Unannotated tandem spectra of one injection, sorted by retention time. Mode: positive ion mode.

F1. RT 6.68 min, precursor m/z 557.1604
94.992:4 95.029:9 143.054:4 157.069:4 159.083:5 161.026:6 169.065:4 189.016:4 214.988:7 229.039:5 243.053:4 245.069:4 257.027:19 271.040:13 272.002:4 313.079:100 314.081:20 321.120:4 367.115:23 368.121:6 455.114:7 557.159:9

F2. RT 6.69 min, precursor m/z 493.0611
251.016:7 252.020:2 265.028:21 266.032:4 459.091:1 471.073:1 473.091:1 490.239:1 491.095:1 493.061:100

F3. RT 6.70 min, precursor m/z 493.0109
120.993:1 180.022:1 184.015:2 188.994:1 212.988:1 234.054:1 249.112:1 250.992:8 251.991:2 264.957:1 265.002:17 266.002:6 294.975:1 297.018:1 392.970:1 474.061:1 476.059:1 490.040:1 490.194:4 491.037:4 491.153:2 493.012:100

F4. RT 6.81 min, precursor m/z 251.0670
85.101:8 109.103:9 121.125:7 139.073:8 143.086:7 151.115:7 162.093:10 169.088:13 178.987:9 194.092:13 194.121:7 195.066:29 205.094:8 210.127:17 220.117:8 222.955:8 229.992:7 232.100:7 235.070:7 235.138:8 237.107:8 251.068:100

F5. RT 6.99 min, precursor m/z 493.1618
189.053:9 189.090:3 191.072:3 207.101:3 217.086:6 229.083:3 243.102:2 249.112:14 250.116:3 251.067:6 265.083:17 266.086:3 267.100:3 363.124:4 375.088:5 391.118:14 392.119:3 459.180:23 460.183:7 461.187:2 491.191:3 493.163:100

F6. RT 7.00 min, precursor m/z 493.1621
131.050:3 189.055:10 189.092:4 191.070:6 203.071:3 207.102:3 217.085:16 229.084:3 249.112:23 251.068:7 265.083:18 267.101:3 281.116:3 363.122:6 375.085:6 391.117:27 392.122:5 459.180:32 460.183:8 461.183:3 490.350:4 493.163:100

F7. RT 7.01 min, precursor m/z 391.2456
123.117:3 133.098:3 161.133:13 198.126:3 199.131:4 215.030:3 239.072:3 257.078:7 285.054:4 294.065:3 313.090:6 341.119:3 347.252:6 349.138:4 350.123:9 351.120:3 359.131:6 362.137:3 366.141:4 389.126:4 389.229:8 391.245:100

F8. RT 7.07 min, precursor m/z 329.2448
107.046:2 109.100:2 203.033:1 211.072:1 213.053:2 217.048:1 239.070:5 241.048:3 245.080:4 253.085:1 255.063:1 256.068:2 259.096:1 260.098:1 271.095:7 272.097:2 285.112:4 287.163:3 297.112:3 327.158:23 327.248:3 329.245:100

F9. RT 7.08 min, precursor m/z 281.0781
85.029:4 105.070:5 131.052:6 137.130:7 158.058:4 158.095:5 170.029:4 188.149:4 194.100:4 196.108:4 220.110:5 226.122:7 234.101:6 235.089:5 235.139:5 236.143:4 240.052:5 261.056:5 263.156:8 263.201:4 264.134:7 281.081:100

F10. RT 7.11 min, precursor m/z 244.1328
97.064:9 119.086:5 131.048:42 132.051:5 146.060:7 148.073:5 159.044:16 173.059:13 175.040:12 176.069:9 177.054:6 187.038:20 189.054:100 190.060:11 201.054:21 203.070:7 203.178:4 213.056:7 215.070:6 226.124:13 228.078:5 244.133:33

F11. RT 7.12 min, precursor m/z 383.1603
95.090:5 119.049:5 121.028:6 131.046:5 134.059:100 135.063:8 145.064:9 152.070:12 161.097:6 176.068:15 187.073:14 218.118:68 219.122:12 232.094:6 245.080:5 257.139:6 264.144:6 313.146:29 365.177:6 381.195:7 381.281:5 383.162:37

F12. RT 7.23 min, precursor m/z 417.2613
133.103:1 135.119:1 137.096:1 156.044:1 160.161:1 172.072:1 189.091:1 193.101:1 195.063:1 215.036:1 256.132:2 257.087:1 336.165:1 337.177:1 353.184:1 379.191:1 397.205:1 415.134:1 415.211:2 415.226:2 415.303:16 417.262:100

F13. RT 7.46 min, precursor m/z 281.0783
105.072:2 121.102:4 133.090:3 145.010:3 163.111:3 177.088:3 180.077:5 181.099:3 196.101:3 220.108:4 227.110:4 234.078:3 234.125:4 236.141:4 238.172:2 239.165:3 251.179:3 254.094:3 258.081:4 265.111:3 279.190:4 281.079:100

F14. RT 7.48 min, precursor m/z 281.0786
109.102:3 119.085:3 132.079:3 165.074:6 168.081:4 176.050:3 185.912:3 191.040:3 193.089:6 200.920:3 207.117:4 232.103:3 234.128:6 236.081:4 236.142:6 243.171:4 255.031:3 259.094:5 261.086:3 264.137:5 270.307:3 281.080:100

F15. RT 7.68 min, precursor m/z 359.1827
93.068:2 109.100:1 115.053:1 121.103:1 133.104:1 147.115:2 159.039:1 175.060:1 187.091:1 189.053:3 190.086:2 198.089:1 203.177:1 207.063:2 257.076:1 271.095:1 275.209:1 300.168:1 307.185:1 339.193:1 357.167:39 359.183:100

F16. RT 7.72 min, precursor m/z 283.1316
131.048:28 141.026:4 155.084:5 159.040:6 161.060:3 168.046:3 182.071:6 183.078:3 189.054:100 190.058:8 203.069:7 210.067:7 211.072:3 225.090:10 256.057:3 262.076:48 263.077:3 271.079:65 272.079:5 280.085:23 281.089:2 283.131:31

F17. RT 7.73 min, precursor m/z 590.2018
104.070:3 189.054:6 226.048:4 267.053:6 268.059:13 280.063:3 282.072:4 284.053:4 294.076:4 308.092:12 310.071:7 310.106:10 322.106:6 324.122:9 338.101:7 340.114:3 502.151:3 514.116:4 544.165:6 560.152:7 561.161:3 590.202:100

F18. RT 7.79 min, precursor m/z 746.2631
189.054:42 203.070:14 243.102:12 245.080:16 259.094:10 262.073:67 266.157:8 271.079:24 280.085:9 283.135:11 383.121:42 384.122:11 392.125:23 485.196:31 487.171:12 504.169:100 504.670:63 505.169:38 505.663:9 506.168:18 507.176:33 746.262:21

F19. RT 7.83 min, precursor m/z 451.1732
86.021:1 113.059:3 121.027:32 122.032:2 163.147:1 164.070:2 180.064:6 229.086:2 233.081:6 269.078:1 276.126:1 292.117:8 295.058:2 349.104:5 350.109:1 370.108:2 386.139:2 433.160:4 433.310:1 434.166:2 449.234:4 451.173:100

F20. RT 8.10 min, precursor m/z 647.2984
189.052:2 217.051:1 239.068:4 241.049:1 243.170:2 253.085:3 271.097:5 285.112:3 297.111:3 319.224:2 321.146:33 321.240:2 322.151:12 327.157:9 345.239:4 346.243:4 347.257:2 349.142:100 350.146:22 351.146:3 367.153:2 408.213:2

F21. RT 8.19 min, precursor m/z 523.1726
119.084:1 133.099:1 163.041:1 175.040:1 177.055:1 184.070:1 226.116:1 229.084:1 243.101:1 259.097:1 260.099:1 265.084:21 266.087:3 281.079:11 282.082:3 299.088:1 313.145:2 419.195:1 436.188:1 505.317:1 521.251:4 523.173:100

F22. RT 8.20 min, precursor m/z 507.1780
171.081:1 177.054:3 180.080:1 189.055:1 243.098:1 245.078:1 251.068:2 257.079:2 259.098:2 265.083:14 266.089:4 266.155:5 269.079:1 271.101:1 281.080:5 288.087:1 299.086:1 313.142:5 461.158:1 479.154:2 492.280:1 507.179:100

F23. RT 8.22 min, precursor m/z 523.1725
104.105:1 177.051:1 184.072:1 189.055:1 212.110:1 226.122:1 231.101:1 233.076:1 243.102:1 259.093:1 260.095:1 261.105:1 265.084:24 266.086:5 266.154:1 281.078:16 282.082:3 283.093:1 299.087:2 313.144:1 521.240:1 523.173:100

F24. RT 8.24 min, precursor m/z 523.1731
104.107:11 105.070:5 161.131:5 173.057:5 184.072:15 189.057:5 215.066:5 241.086:7 243.103:9 257.082:9 265.087:28 266.085:7 271.098:13 281.077:10 284.167:9 313.143:41 314.150:15 504.222:6 520.251:5 521.191:6 521.257:10 523.173:100

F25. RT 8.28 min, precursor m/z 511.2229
251.068:12 266.153:13 268.170:10 281.078:15 282.081:5 379.106:4 390.100:4 399.134:4 407.104:6 408.105:6 409.114:5 411.133:5 423.132:10 424.138:5 427.124:4 442.151:14 443.156:10 455.159:5 496.198:5 508.182:18 509.190:7 511.223:100

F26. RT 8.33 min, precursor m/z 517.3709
131.049:1 189.054:2 200.107:2 213.056:2 216.080:1 227.070:2 229.049:3 229.084:1 230.054:1 259.095:11 260.098:2 265.083:1 266.151:1 293.043:1 294.077:2 324.122:5 325.130:2 349.104:1 351.118:1 419.181:5 515.206:1 517.371:100

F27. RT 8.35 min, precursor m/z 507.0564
257.017:1 262.012:2 265.020:12 266.024:2 266.090:1 268.106:1 271.015:1 280.018:1 313.069:2 314.073:1 383.028:1 504.049:2 504.553:1 505.046:1 507.057:100

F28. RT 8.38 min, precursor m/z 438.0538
105.019:3 119.027:4 120.969:100 121.973:8 133.036:2 149.982:11 161.055:15 163.068:2 165.970:30 188.999:7 190.065:3 206.054:45 207.058:5 209.977:4 248.046:4 310.032:2 328.033:10 370.024:32 371.027:5 396.062:10 397.069:3 438.055:65

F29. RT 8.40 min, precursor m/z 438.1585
105.044:4 119.057:4 120.998:100 122.001:8 133.067:3 150.018:7 161.093:15 163.108:3 166.009:25 189.046:7 189.106:3 190.113:3 206.104:44 207.108:5 248.104:6 328.109:7 329.114:3 370.112:34 371.115:6 396.158:12 397.158:3 438.159:82

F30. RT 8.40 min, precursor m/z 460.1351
119.055:1 120.998:2 142.976:1 146.020:1 158.992:1 161.092:1 162.098:1 194.044:1 229.031:4 230.034:1 267.021:1 310.101:1 361.148:14 362.152:3 381.124:1 392.088:27 393.090:9 394.092:1 403.093:4 421.096:7 422.105:1 460.136:100

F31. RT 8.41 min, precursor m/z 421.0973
85.043:2 107.059:2 121.072:2 145.066:3 157.061:2 159.078:7 161.093:11 177.085:3 201.115:33 202.118:2 203.127:2 219.125:6 243.043:4 271.020:2 303.158:7 350.027:3 403.014:2 403.090:100 404.093:23 405.101:3 419.122:10 421.096:77

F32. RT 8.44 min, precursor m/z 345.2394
81.029:9 83.083:1 121.065:2 125.055:6 126.060:2 134.071:2 135.115:1 141.019:1 147.115:1 160.124:2 203.178:1 207.097:2 243.103:1 243.173:9 263.150:1 306.101:1 312.114:3 323.128:1 330.124:1 343.175:3 343.224:100 345.241:74

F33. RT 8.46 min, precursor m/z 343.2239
81.031:2 93.067:1 105.070:1 121.064:1 125.058:2 134.074:1 139.041:1 141.021:3 177.038:1 195.055:1 203.175:1 207.094:2 243.171:4 261.080:1 279.098:2 297.101:3 312.116:1 312.171:1 313.152:1 320.120:1 341.212:2 343.225:100

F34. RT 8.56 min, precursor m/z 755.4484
107.084:3 135.116:14 203.033:20 217.048:15 231.065:4 247.096:10 257.080:4 259.096:41 269.081:3 273.111:11 283.095:4 287.129:4 297.111:7 313.141:9 325.142:7 339.157:26 375.250:35 376.253:6 381.205:61 403.187:100 404.190:23 405.194:4

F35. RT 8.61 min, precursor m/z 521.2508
229.090:8 257.081:7 258.085:11 259.093:19 260.102:11 265.082:8 275.094:7 284.129:8 296.076:7 313.147:22 314.150:12 324.127:9 333.107:7 335.091:8 435.175:19 436.178:7 452.181:11 453.190:25 454.189:12 518.250:12 519.242:8 521.252:100

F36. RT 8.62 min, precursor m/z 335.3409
81.090:21 83.105:5 95.108:34 97.123:6 109.128:28 123.147:16 135.150:8 137.165:13 147.153:4 149.174:5 151.185:5 155.144:5 163.190:10 199.178:8 217.215:7 235.226:6 265.244:5 279.265:9 289.324:6 293.281:7 317.326:7 335.340:100

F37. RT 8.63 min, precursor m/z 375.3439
85.086:3 97.123:3 111.005:2 131.035:3 161.173:2 181.941:2 217.173:73 223.151:2 226.150:2 227.151:2 254.145:6 254.234:2 255.154:2 261.289:3 279.298:2 282.214:4 306.255:3 318.295:2 319.272:4 320.280:2 337.289:5 375.344:100

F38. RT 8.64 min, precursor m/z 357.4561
81.110:37 93.115:45 95.132:40 105.121:26 107.138:41 113.152:43 119.144:36 121.160:43 131.149:24 133.166:89 145.172:23 147.189:86 151.186:100 159.194:28 161.212:31 165.209:74 171.201:26 173.218:77 185.224:21 187.241:18 213.269:31 231.287:28

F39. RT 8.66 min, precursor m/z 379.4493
175.124:1 187.130:1 203.134:5 215.140:1 215.175:1 217.157:2 217.228:22 218.233:3 229.200:1 247.219:1 257.207:7 259.224:7 269.216:2 271.230:2 273.250:2 283.237:1 313.299:17 314.301:2 325.306:4 339.329:2 377.453:5 379.449:100

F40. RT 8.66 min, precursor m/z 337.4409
81.109:100 95.132:87 107.136:26 119.145:97 121.161:21 131.151:23 133.167:33 139.186:19 141.093:32 141.139:22 145.174:35 147.190:43 151.186:43 161.212:70 173.222:37 185.222:21 187.236:31 195.200:26 196.210:20 199.245:27 211.898:23 237.285:18

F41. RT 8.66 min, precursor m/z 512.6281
83.089:38 95.133:11 100.124:25 119.144:11 123.140:14 154.142:12 181.177:17 189.149:15 198.224:10 206.254:13 211.239:10 212.215:26 251.194:13 252.199:12 259.225:15 268.302:100 269.304:20 281.218:25 282.223:18 313.304:13 337.419:29 510.483:12

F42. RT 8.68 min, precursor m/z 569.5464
170.181:17 226.270:11 265.216:10 313.299:11 314.259:9 325.302:9 326.263:15 343.397:11 344.285:12 423.340:9 443.380:15 465.396:12 479.400:15 481.416:33 482.416:9 497.456:9 509.460:35 511.475:100 512.479:39 551.527:11 567.521:94 569.549:93

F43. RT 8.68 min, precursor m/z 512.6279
83.089:100 123.142:26 137.165:23 159.195:36 171.204:26 185.224:24 196.207:27 229.160:23 229.199:25 231.286:25 251.196:23 259.223:88 266.284:38 267.292:29 268.301:44 281.216:34 282.224:24 313.299:27 335.292:29 510.470:35 510.519:26 510.607:31

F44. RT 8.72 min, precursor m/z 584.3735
189.101:28 215.123:38 243.161:15 257.137:26 259.158:13 271.168:13 272.159:98 273.160:18 281.186:14 313.221:68 314.220:10 327.237:45 338.223:100 339.228:33 483.303:18 510.280:36 511.288:22 516.303:15 531.357:11 541.349:18 571.401:28 584.372:61

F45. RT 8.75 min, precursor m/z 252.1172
168.042:23 178.037:9 180.040:17 181.047:60 182.054:11 186.013:7 194.047:7 196.067:58 200.013:7 205.040:9 213.018:9 219.037:11 221.067:16 228.040:35 234.076:9 235.081:24 236.087:26 237.039:28 246.045:12 249.050:7 250.105:11 252.118:100

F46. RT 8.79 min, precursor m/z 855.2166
381.121:3 403.098:100 404.101:27 405.103:5 415.101:1 475.103:54 475.196:1 476.105:15 477.107:3 497.074:1 595.271:1 662.154:1 662.645:1

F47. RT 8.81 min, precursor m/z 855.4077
229.087:1 259.096:1 267.065:1 313.139:1 340.120:1 381.212:2 382.208:1 403.188:100 404.192:24 405.198:8 406.205:2 415.193:1 421.197:2 475.208:44 475.305:2 476.210:16 477.217:2 493.820:2 494.320:4 532.244:1 595.396:5 596.397:1

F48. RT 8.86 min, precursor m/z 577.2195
189.056:4 194.096:4 208.110:5 245.080:25 257.079:12 266.153:21 267.157:7 276.134:4 313.144:52 314.145:8 323.123:6 345.241:4 346.244:4 349.141:25 350.146:6 397.346:15 398.348:5 492.215:4 510.228:15 511.229:7 522.224:4 577.220:100

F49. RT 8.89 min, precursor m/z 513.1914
85.064:5 175.039:4 199.073:3 201.053:6 225.055:7 226.059:6 227.070:23 245.079:22 246.084:5 251.067:5 259.041:35 259.096:10 260.043:5 285.112:3 313.140:5 329.137:3 335.126:3 411.122:37 412.129:11 510.260:3 511.332:2 513.190:100

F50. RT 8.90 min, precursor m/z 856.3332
187.037:3 189.054:2 215.032:8 215.068:3 229.086:4 245.079:2 250.157:2 257.080:66 258.087:7 259.097:6 302.103:8 303.105:2 313.142:100 314.147:21 315.146:2 329.140:2 403.190:4 488.129:2 499.159:2 555.237:2 614.241:4 853.324:2

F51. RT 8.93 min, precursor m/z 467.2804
155.010:3 155.085:4 167.086:3 183.042:7 183.080:4 186.065:3 201.051:4 201.090:7 203.106:3 205.086:3 211.076:10 229.086:100 230.090:9 243.104:4 247.096:19 250.163:5 339.291:44 340.290:4 341.299:3 449.270:36 450.271:10 451.277:3

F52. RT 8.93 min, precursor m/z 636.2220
121.030:2 166.050:2 168.080:2 181.087:3 258.085:2 259.098:3 266.155:2 267.103:2 302.102:3 313.139:2 324.023:3 324.086:85 325.089:16 335.127:100 336.128:25 337.142:3 338.101:3 565.172:2 633.255:6 634.252:3 634.320:10 636.220:10

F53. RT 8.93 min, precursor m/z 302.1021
97.101:3 135.118:3 173.129:3 184.076:3 203.185:3 212.066:4 215.060:12 228.066:3 237.223:4 241.074:5 244.060:15 256.054:5 258.075:50 259.082:11 269.070:30 270.073:11 272.055:13 273.058:3 286.072:15 287.079:37 290.081:4 302.103:100

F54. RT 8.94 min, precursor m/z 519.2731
166.087:4 201.055:3 234.130:3 255.064:4 255.102:4 256.107:3 259.098:28 260.099:7 268.169:5 281.075:5 287.082:3 313.145:8 323.123:4 329.140:4 340.125:5 409.128:3 453.189:40 454.189:8 499.325:3 517.258:4 517.291:6 519.272:100

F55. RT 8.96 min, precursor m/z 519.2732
189.057:4 205.058:6 229.047:6 229.083:5 250.159:6 257.069:6 259.096:64 260.099:5 274.077:5 281.081:7 313.144:19 341.119:5 341.141:4 342.201:5 419.178:6 453.198:20 454.191:6 462.163:5 499.335:5 517.263:9 517.370:6 519.270:100

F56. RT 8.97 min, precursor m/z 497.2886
181.087:12 184.111:6 196.111:29 198.125:10 215.034:7 215.067:5 222.127:4 229.048:7 250.161:3 251.165:4 252.173:100 253.177:28 257.080:42 258.084:6 259.096:46 260.102:6 277.108:9 313.142:25 314.145:6 372.161:6 479.280:15 480.281:5

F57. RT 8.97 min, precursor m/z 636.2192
181.087:19 196.118:19 211.072:11 212.111:12 242.044:13 243.106:13 257.082:15 265.081:10 269.076:11 284.167:16 311.125:14 313.139:46 324.083:92 325.086:10 325.139:15 335.125:100 336.129:27 338.108:14 381.208:50 633.260:25 634.317:53 636.221:17

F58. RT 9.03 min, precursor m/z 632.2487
229.085:9 255.053:3 267.052:4 280.057:7 295.082:4 300.136:23 309.138:4 310.107:44 311.109:7 313.149:5 320.088:3 323.075:3 324.086:5 335.133:4 336.121:3 338.102:59 339.108:12 340.115:5 529.262:4 530.183:7 604.195:3 632.247:100

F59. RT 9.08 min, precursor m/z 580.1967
229.088:6 272.091:5 280.059:5 283.049:5 284.054:10 296.056:4 296.088:5 308.056:5 310.106:18 323.078:6 323.223:7 324.086:8 327.159:8 338.102:43 339.109:11 343.154:4 349.142:14 353.267:4 355.217:4 577.221:10 578.224:9 580.198:100

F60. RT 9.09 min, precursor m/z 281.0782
87.042:8 95.052:12 96.995:8 167.074:7 173.133:6 175.002:8 177.051:8 183.105:7 189.180:7 191.179:7 194.093:12 220.107:7 223.149:8 225.072:6 228.975:6 238.126:6 239.085:10 247.241:6 250.123:7 258.078:7 259.102:8 281.079:100

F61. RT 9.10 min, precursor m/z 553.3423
168.079:3 180.079:4 181.088:14 182.095:3 184.112:5 196.112:22 197.114:6 234.127:4 235.134:2 237.149:3 250.158:12 251.162:3 252.175:100 253.178:18 268.169:5 297.112:2 310.110:3 327.158:6 337.105:5 338.100:3 551.332:5 553.339:2

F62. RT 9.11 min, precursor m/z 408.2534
105.032:5 107.050:1 107.084:2 121.028:33 122.028:2 133.102:2 141.072:1 147.067:2 152.072:3 164.069:2 173.094:6 180.065:3 187.044:2 187.075:63 188.078:7 228.101:1 229.101:1 230.120:3 245.081:2 246.112:25 247.115:3 408.254:100

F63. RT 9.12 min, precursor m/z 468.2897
134.060:12 155.011:14 175.038:22 181.088:12 183.042:33 187.039:17 196.112:23 201.051:9 229.086:100 230.089:27 234.125:10 247.096:18 250.158:25 251.164:11 252.174:29 313.143:20 339.291:27 412.229:14 449.270:31 450.272:11 466.273:38 468.291:16

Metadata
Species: Citrus sinensis
Instrument: maXis 4G
Preparation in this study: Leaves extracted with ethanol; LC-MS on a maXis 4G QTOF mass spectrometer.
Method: maXis 4G LC-MS
Material: leaf
Extract: ethanol
Study: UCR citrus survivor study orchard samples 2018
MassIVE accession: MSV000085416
